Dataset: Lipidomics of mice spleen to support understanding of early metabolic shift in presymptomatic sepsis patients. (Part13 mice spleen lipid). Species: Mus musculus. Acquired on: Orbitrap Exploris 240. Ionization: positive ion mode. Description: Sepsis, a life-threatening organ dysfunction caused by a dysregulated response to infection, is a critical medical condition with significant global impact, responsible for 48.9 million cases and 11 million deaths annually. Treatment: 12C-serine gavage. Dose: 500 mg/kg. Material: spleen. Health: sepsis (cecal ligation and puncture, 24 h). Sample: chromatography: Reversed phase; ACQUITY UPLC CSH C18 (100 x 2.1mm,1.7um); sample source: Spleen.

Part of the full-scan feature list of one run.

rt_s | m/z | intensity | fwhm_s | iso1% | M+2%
803 | 1044.204 | 5.8e7 | 5 | 97 | 92
803 | 1100.267 | 2.8e7 | 5 | 104 | 101
803 | 1086.250 | 7.0e6 | 6 | 100 | -
804 | 1072.234 | 1.3e7 | 5 | 88 | 87
805 | 1134.254 | 4.0e7 | 6 | 108 | 108
805 | 1190.316 | 1.4e7 | 6 | 113 | -
805 | 758.222 | 1.3e7 | 4 | 69 | 61
805 | 780.590 | 1.1e7 | 4 | 50 | 13
806 | 744.206 | 2.6e7 | 4 | 72 | 61
806 | 1194.221 | 1.7e7 | 19 | 113 | -
806 | 1252.283 | 9.2e6 | 23 | - | -
806 | 924.270 | 2.6e7 | 3 | 86 | 77
810 | 984.237 | 1.9e8 | 4 | 95 | 87
810 | 786.308 | 5.0e7 | 3 | 70 | 56
810 | 1012.267 | 1.9e7 | 5 | 93 | 85
810 | 1026.284 | 1.5e7 | 5 | - | -
810 | 990.188 | 9.1e6 | 4 | - | -
810 | 1005.167 | 7.6e6 | 5 | 96 | 88
810 | 989.186 | 7.3e6 | 5 | - | -
810 | 1040.298 | 4.8e7 | 5 | 96 | 90
810 | 1027.284 | 1.6e7 | 4 | 88 | 53
810 | 967.212 | 1.1e7 | 3 | - | -
810 | 968.210 | 1.1e7 | 3 | 75 | 47
810 | 991.186 | 1.0e7 | 5 | 66 | 40
812 | 924.270 | 1.5e8 | 3 | 87 | 79
812 | 952.301 | 1.3e7 | 3 | 86 | 79
812 | 817.193 | 9.7e6 | 3 | 77 | 57
812 | 1251.284 | 9.5e6 | 22 | - | -
812 | 862.287 | 8.4e6 | 3 | 78 | 78
813 | 980.333 | 7.9e6 | 3 | 94 | 82
813 | 1250.283 | 7.3e6 | 23 | - | -
814 | 994.348 | 1.6e7 | 3 | 93 | 77
815 | 966.317 | 1.2e9 | 3 | 90 | 84
815 | 982.257 | 4.9e7 | 3 | 94 | -
815 | 1022.380 | 3.4e7 | 3 | 93 | 82
815 | 1038.320 | 1.1e7 | 3 | 103 | -
815 | 1008.361 | 9.4e6 | 3 | 74 | 70
815 | 892.298 | 1.1e7 | 3 | 88 | 71
817 | 1146.327 | 2.4e9 | 4 | 107 | 110
817 | 1202.389 | 1.1e8 | 4 | 117 | -
817 | 813.684 | 9.2e7 | 5 | 50 | 16
817 | 1174.357 | 3.2e7 | 4 | 97 | 105
817 | 1147.160 | 1.9e7 | 3 | 91 | 69
817 | 1188.368 | 1.8e7 | 5 | 116 | 95
817 | 835.666 | 1.4e7 | 5 | 46 | 11
817 | 1147.193 | 1.4e7 | 3 | - | -
817 | 1167.256 | 1.0e7 | 4 | 106 | -
817 | 1149.191 | 1.0e7 | 3 | - | -
817 | 299.062 | 1.0e7 | 5 | 17 | -
817 | 359.028 | 1.0e7 | 5 | 33 | 23
817 | 355.070 | 1.0e7 | 5 | - | -
817 | 203.086 | 8.2e6 | 6 | - | -
817 | 1111.289 | 7.3e6 | 3 | 105 | -
817 | 1149.460 | 7.3e6 | 4 | - | -
818 | 202.078 | 4.4e7 | 5 | 11 | -
818 | 1147.495 | 1.7e7 | 4 | 94 | 63
818 | 1113.288 | 8.7e6 | 3 | 68 | -
819 | 1251.283 | 9.7e6 | 7 | - | -
819 | 758.222 | 8.6e7 | 3 | 72 | 61
819 | 924.270 | 4.3e7 | 4 | 90 | 74
819 | 787.669 | 2.9e7 | 5 | 51 | 16
819 | 1190.310 | 2.6e7 | 4 | 110 | -
820 | 1134.254 | 4.4e7 | 5 | 103 | 103
820 | 591.496 | 1.2e7 | 3 | 37 | -
820 | 814.284 | 1.0e7 | 3 | 73 | 58
821 | 684.240 | 1.6e7 | 3 | 65 | 48
822 | 742.281 | 2.8e7 | 4 | 65 | 50
822 | 1386.193 | 1.5e7 | 7 | 130 | -
822 | 1442.256 | 8.3e6 | 5 | 136 | -
823 | 612.556 | 8.2e6 | 4 | 50 | 9
825 | 922.291 | 1.7e8 | 3 | 91 | -
825 | 1297.144 | 2.4e7 | 3 | 106 | 79
825 | 1352.206 | 2.1e7 | 3 | 129 | -
825 | 1296.144 | 1.8e7 | 3 | - | -
825 | 662.572 | 1.7e7 | 4 | 43 | 11
825 | 667.528 | 8.3e6 | 4 | 45 | 10
826 | 980.333 | 1.2e7 | 3 | 97 | 81
827 | 925.271 | 1.1e8 | 3 | 84 | 49
827 | 952.301 | 1.2e7 | 4 | 85 | 72
829 | 1059.256 | 1.2e7 | 6 | 99 | 60
829 | 1058.256 | 1.1e7 | 5 | - | -
831 | 1086.160 | 1.5e7 | 3 | 96 | 98
831 | 1236.177 | 7.0e7 | 8 | 120 | -
831 | 1176.210 | 6.9e7 | 5 | 113 | -
831 | 1293.240 | 4.4e7 | 4 | 100 | 77
831 | 1074.288 | 3.5e7 | 4 | 96 | 100
831 | 1292.239 | 3.2e7 | 4 | - | -
831 | 1232.273 | 2.7e7 | 5 | 118 | -
831 | 810.682 | 2.3e7 | 4 | 55 | 16
831 | 832.664 | 1.3e7 | 4 | 55 | 15
831 | 1264.205 | 9.0e6 | 4 | 101 | 93
831 | 1279.224 | 8.0e6 | 4 | 97 | 75
832 | 784.666 | 7.4e6 | 3 | 54 | 15
833 | 1026.193 | 1.2e8 | 4 | 98 | 93
833 | 1082.255 | 8.4e6 | 3 | 99 | 97
834 | 646.613 | 1.6e7 | 3 | 50 | -
834 | 668.595 | 7.0e6 | 3 | 47 | -
836 | 1248.374 | 1.8e7 | 5 | 115 | -
836 | 1078.285 | 1.3e7 | 5 | - | -
836 | 1220.346 | 1.7e9 | 4 | 117 | -
836 | 1276.408 | 1.1e8 | 4 | 125 | -
836 | 202.078 | 3.3e7 | 5 | 11 | -
836 | 1242.274 | 1.9e7 | 4 | 121 | 86
836 | 1262.385 | 1.6e7 | 4 | 105 | 94
836 | 1241.274 | 1.4e7 | 3 | - | -
836 | 1221.533 | 1.3e7 | 4 | 96 | 71
836 | 1222.201 | 1.2e7 | 3 | 73 | 55
836 | 1116.243 | 1.0e7 | 3 | 85 | 95
836 | 359.029 | 7.2e6 | 6 | 38 | 21
836 | 355.070 | 7.1e6 | 4 | - | -
837 | 1134.254 | 2.1e7 | 5 | 105 | 107
838 | 1192.316 | 1.9e7 | 4 | 65 | 38
838 | 1190.315 | 1.7e7 | 5 | 92 | -
839 | 1040.336 | 7.9e8 | 3 | 97 | 90
839 | 1097.400 | 3.3e7 | 3 | 70 | 49
839 | 1096.399 | 2.6e7 | 3 | - | -
839 | 1237.178 | 2.6e7 | 4 | 112 | 73
839 | 1292.240 | 2.3e7 | 4 | 122 | -
839 | 1236.177 | 1.9e7 | 4 | - | -
839 | 1068.365 | 1.2e7 | 3 | 86 | 89
840 | 1056.276 | 2.9e7 | 3 | 98 | 92
840 | 818.225 | 1.3e7 | 4 | 75 | 59
840 | 1387.194 | 1.4e7 | 5 | - | -
840 | 1390.192 | 1.0e7 | 5 | 52 | -
841 | 860.326 | 4.5e7 | 3 | 75 | 58
842 | 1176.210 | 1.9e8 | 4 | 112 | -
842 | 1232.273 | 4.9e7 | 5 | 117 | -
842 | 1204.239 | 1.1e7 | 5 | 97 | 86
842 | 1218.256 | 9.5e6 | 4 | 111 | 109
843 | 1074.287 | 3.7e7 | 5 | 96 | 97
843 | 1130.349 | 1.6e7 | 5 | 109 | 101
847 | 1116.243 | 1.5e8 | 4 | 109 | 109
847 | 1172.306 | 3.0e7 | 4 | 100 | 109
847 | 1145.274 | 7.8e6 | 4 | 73 | 52
848 | 1206.298 | 1.2e7 | 3 | 111 | -
848 | 996.310 | 9.8e7 | 4 | 97 | 93
848 | 1326.228 | 2.2e7 | 17 | 130 | -
849 | 1331.226 | 8.5e6 | 17 | 56 | 26
849 | 1176.210 | 1.2e8 | 4 | 113 | -
849 | 1232.273 | 4.0e7 | 4 | 112 | -
850 | 832.240 | 5.0e7 | 3 | 82 | 65
850 | 1266.260 | 1.8e7 | 5 | - | -
850 | 1225.302 | 1.0e7 | 5 | 115 | 82
850 | 1224.299 | 8.2e6 | 4 | - | -
851 | 736.543 | 2.0e7 | 35 | 51 | -
851 | 966.226 | 4.6e7 | 3 | 92 | 82
851 | 816.300 | 1.4e7 | 3 | 75 | 59
852 | 1337.405 | 1.8e7 | 5 | 96 | 71
853 | 1294.365 | 1.2e9 | 4 | 126 | -
853 | 1350.427 | 9.2e7 | 5 | 130 | -
853 | 202.078 | 2.4e7 | 4 | 11 | -
853 | 1317.294 | 1.4e7 | 4 | 76 | 53
853 | 1336.404 | 1.3e7 | 5 | - | -
853 | 1315.293 | 9.7e6 | 4 | 105 | -
853 | 1294.567 | 8.3e6 | 5 | 109 | -
853 | 1294.164 | 8.2e6 | 4 | 114 | -
853 | 1296.521 | 7.0e6 | 4 | 72 | -
853 | 1322.397 | 2.3e7 | 4 | 107 | -
855 | 815.700 | 1.9e7 | 5 | 50 | 14
856 | 619.527 | 2.0e7 | 3 | 37 | 9
856 | 614.572 | 1.6e7 | 3 | 41 | 9
856 | 1216.065 | 1.1e7 | 3 | 84 | 35
856 | 579.535 | 7.1e6 | 3 | 40 | -
857 | 647.459 | 7.3e6 | 4 | 49 | -
857 | 1056.275 | 3.3e7 | 5 | 102 | 94
859 | 1114.355 | 6.2e8 | 3 | 103 | 101
859 | 1170.417 | 3.5e7 | 3 | 109 | 102
859 | 1121.240 | 9.3e6 | 9 | 38 | -
859 | 1142.384 | 8.6e6 | 4 | 102 | -
860 | 1130.295 | 1.7e7 | 3 | 106 | 109
863 | 648.629 | 3.5e7 | 4 | 47 | 12
863 | 670.611 | 1.8e7 | 4 | 49 | 11
863 | 630.619 | 9.6e6 | 4 | 47 | 11
863 | 721.718 | 8.0e6 | 4 | 53 | 14
864 | 892.244 | 8.8e6 | 4 | 81 | 74
865 | 934.345 | 4.1e7 | 3 | 86 | 73
865 | 812.698 | 8.7e6 | 4 | 47 | 16
866 | 1266.261 | 2.3e7 | 18 | 124 | -
866 | 1206.294 | 1.3e7 | 4 | 112 | -
866 | 1382.290 | 9.9e6 | 18 | 136 | -
867 | 1058.275 | 1.7e7 | 6 | 63 | 35
867 | 1056.276 | 1.6e7 | 6 | 99 | -
868 | 1368.384 | 8.3e8 | 4 | 129 | -
868 | 1424.446 | 8.0e7 | 4 | 135 | -
868 | 1070.329 | 3.7e7 | 4 | 103 | 104
868 | 1396.411 | 1.4e7 | 4 | 121 | -
868 | 1410.423 | 9.2e6 | 4 | 114 | -
868 | 1369.166 | 8.0e6 | 4 | 96 | 86
868 | 1369.209 | 7.7e6 | 3 | 89 | 74
868 | 202.078 | 1.1e7 | 5 | - | -
874 | 906.259 | 2.8e7 | 4 | 88 | 85
875 | 1323.323 | 1.5e7 | 12 | 106 | 75
875 | 890.319 | 1.2e7 | 3 | - | -
875 | 891.320 | 1.2e7 | 3 | 72 | 40
875 | 1322.323 | 1.1e7 | 17 | - | -
875 | 1216.402 | 8.8e6 | 3 | 103 | 82
876 | 1188.374 | 4.2e8 | 4 | 114 | -
876 | 1244.436 | 3.3e7 | 4 | 120 | -
876 | 202.078 | 1.2e7 | 4 | 10 | -
877 | 1206.300 | 2.1e7 | 6 | 90 | 83
877 | 1262.364 | 8.3e6 | 5 | 101 | 107
878 | 1204.314 | 1.0e7 | 4 | 115 | -
881 | 1498.465 | 9.8e6 | 5 | 114 | -
881 | 1442.403 | 4.6e8 | 4 | 132 | -
881 | 1470.430 | 7.6e6 | 4 | 120 | -
884 | 1144.347 | 3.0e7 | 3 | 113 | -
886 | 1008.364 | 2.9e7 | 4 | 91 | 83
887 | 647.559 | 1.2e7 | 4 | 44 | 10
887 | 642.604 | 9.3e6 | 4 | 43 | 11
888 | 1458.232 | 9.1e6 | 12 | - | -
890 | 1207.293 | 1.3e7 | 5 | 102 | 68
890 | 1206.293 | 1.1e7 | 10 | - | -
891 | 1262.393 | 2.8e8 | 3 | 121 | -
891 | 1319.456 | 3.3e7 | 3 | 99 | 75
891 | 1318.455 | 2.4e7 | 3 | - | -
891 | 1323.323 | 1.2e7 | 6 | - | -
891 | 202.078 | 8.5e6 | 4 | 10 | -
892 | 1459.233 | 1.3e7 | 11 | 122 | 103
894 | 980.278 | 1.4e7 | 4 | 96 | 85
896 | 964.338 | 7.2e6 | 3 | 94 | 83
897 | 699.596 | 1.9e7 | 6 | 48 | 14
897 | 1308.217 | 1.8e7 | 5 | 126 | -
897 | 772.685 | 1.8e7 | 6 | 52 | 15
897 | 721.578 | 9.5e6 | 8 | 51 | 14
899 | 1399.267 | 7.7e6 | 16 | 115 | 90
899 | 1218.366 | 1.8e7 | 3 | 117 | -
903 | 1082.383 | 2.0e7 | 3 | 102 | 95
905 | 1336.412 | 1.5e8 | 4 | 125 | -
905 | 1392.474 | 1.7e7 | 4 | 129 | -
905 | 812.655 | 1.9e7 | 4 | 56 | 17
911 | 1054.297 | 1.1e7 | 4 | 103 | 100
913 | 1292.385 | 9.2e6 | 3 | 119 | -
917 | 1410.431 | 1.0e8 | 4 | 132 | -
917 | 1466.493 | 1.4e7 | 4 | 137 | -
919 | 1156.402 | 1.5e7 | 3 | 111 | 105
925 | 878.256 | 7.9e6 | 3 | 161 | -
929 | 1484.450 | 5.0e7 | 3 | 143 | -
932 | 1230.421 | 9.4e6 | 3 | 117 | -
935 | 915.266 | 1.5e7 | 3 | 174 | -
944 | 952.776 | 3.3e7 | 3 | 138 | -
944 | 952.276 | 1.8e7 | 3 | - | -
953 | 989.285 | 1.6e7 | 3 | 188 | -
955 | 700.628 | 7.7e6 | 10 | 48 | 13
961 | 1026.294 | 1.3e7 | 3 | 188 | -
968 | 1063.804 | 1.8e7 | 4 | 142 | -
968 | 1063.303 | 8.4e6 | 4 | - | -
975 | 1100.813 | 1.2e7 | 3 | 149 | -
982 | 829.798 | 1.5e7 | 3 | 56 | 16
